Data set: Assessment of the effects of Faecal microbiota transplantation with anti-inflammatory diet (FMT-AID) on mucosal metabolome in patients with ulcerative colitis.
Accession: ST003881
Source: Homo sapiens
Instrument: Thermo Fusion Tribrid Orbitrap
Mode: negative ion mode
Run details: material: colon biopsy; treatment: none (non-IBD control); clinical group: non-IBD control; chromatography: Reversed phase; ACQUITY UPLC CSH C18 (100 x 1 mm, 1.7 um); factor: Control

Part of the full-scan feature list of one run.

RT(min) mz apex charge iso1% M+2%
9.63 169.123 6.8e4 - - -
9.63 636.350 6.0e4 1 29 -
9.63 146.923 4.9e4 - - -
9.63 315.197 3.3e4 - - -
9.63 316.948 3.0e4 - - -
9.63 401.195 3.0e4 - - -
9.63 337.166 2.5e4 - - -
9.63 338.234 2.3e4 - - -
9.63 102.957 2.3e4 - - -
9.63 231.052 2.2e4 - - -
9.63 441.286 2.1e4 - - -
9.63 558.333 2.0e4 - - -
9.63 397.260 1.8e4 - - -
9.63 145.931 1.6e4 - - -
9.63 465.318 1.5e4 - - -
9.63 451.271 1.4e4 - - -
9.63 224.062 1.3e4 - - -
9.63 371.244 1.0e4 - - -
9.63 477.282 9.0e3 - - -
9.66 622.409 5.0e4 1 36 -
9.66 215.129 3.6e4 - - -
9.66 172.991 2.2e4 - - -
9.66 439.270 1.4e4 - - -
9.66 287.612 1.1e4 - - -
9.66 156.066 9.3e3 - - -
9.66 114.990 7.9e3 - - -
9.69 335.223 8.0e4 - - -
9.69 379.249 7.1e4 - - -
9.69 343.140 4.9e4 - - -
9.69 179.071 3.8e4 - - -
9.69 593.336 2.7e4 - - -
9.69 141.128 2.6e4 - - -
9.69 331.249 2.4e4 - - -
9.69 307.155 1.8e4 - - -
9.69 287.187 1.8e4 - - -
9.69 207.012 1.6e4 - - -
9.69 255.160 1.5e4 - - -
9.69 467.302 1.5e4 - - -
9.69 297.171 1.4e4 - - -
9.69 291.164 1.3e4 - - -
9.69 307.192 1.3e4 - - -
9.69 518.287 1.1e4 - - -
9.69 171.012 1.1e4 - - -
9.69 353.180 9.9e3 - - -
9.69 525.282 8.4e3 - - -
9.72 717.438 9.1e4 1 49 -
9.72 425.302 6.1e4 - - -
9.72 413.218 5.2e4 - - -
9.72 426.227 3.9e4 - - -
9.72 436.283 3.1e4 - - -
9.72 372.224 2.9e4 - - -
9.72 295.156 2.0e4 - - -
9.72 326.234 1.8e4 - - -
9.72 508.341 1.5e4 - - -
9.72 315.127 1.4e4 - - -
9.72 329.197 1.2e4 - - -
9.72 483.296 1.0e4 - - -
9.75 229.181 2.3e4 - - -
9.75 480.328 2.1e4 - - -
9.75 435.287 2.0e4 - - -
9.75 218.963 2.0e4 - - -
9.75 173.118 1.8e4 - - -
9.75 201.113 1.0e4 - - -
9.81 213.150 9.0e4 - - -
9.81 535.266 6.4e4 - - -
9.81 349.202 2.9e4 - - -
9.81 435.273 2.6e4 - - -
9.81 140.035 1.0e4 - - -
9.84 283.153 6.4e4 - - -
9.84 303.225 2.2e4 - - -
9.84 480.289 2.1e4 - - -
9.84 417.214 1.2e4 - - -
9.87 241.145 5.3e4 - - -
9.87 311.186 4.5e4 - - -
9.87 451.164 4.2e4 1 25 42
9.87 249.113 2.8e4 - - -
9.87 580.235 2.3e4 - - -
9.87 193.100 2.0e4 - - -
9.87 616.285 1.8e4 - - -
9.87 449.163 1.6e4 - - -
9.87 509.312 1.2e4 - - -
9.90 257.176 7.5e4 - - -
9.90 433.191 6.7e4 1 24 -
9.90 173.538 6.1e4 - - -
9.90 469.365 5.5e4 - - -
9.90 490.166 5.2e4 - - -
9.90 690.396 3.3e4 1 44 -
9.90 466.258 2.7e4 - - -
9.90 364.125 1.9e4 - - -
9.90 495.333 1.8e4 - - -
9.90 381.265 1.7e4 - - -
9.90 269.176 1.5e4 - - -
9.90 493.318 1.4e4 - - -
9.90 283.243 1.4e4 - - -
9.90 448.156 1.4e4 - - -
9.90 432.161 1.4e4 - - -
9.90 281.176 1.4e4 - - -
9.90 238.078 1.4e4 - - -
9.90 369.174 1.3e4 - - -
9.90 213.015 1.2e4 - - -
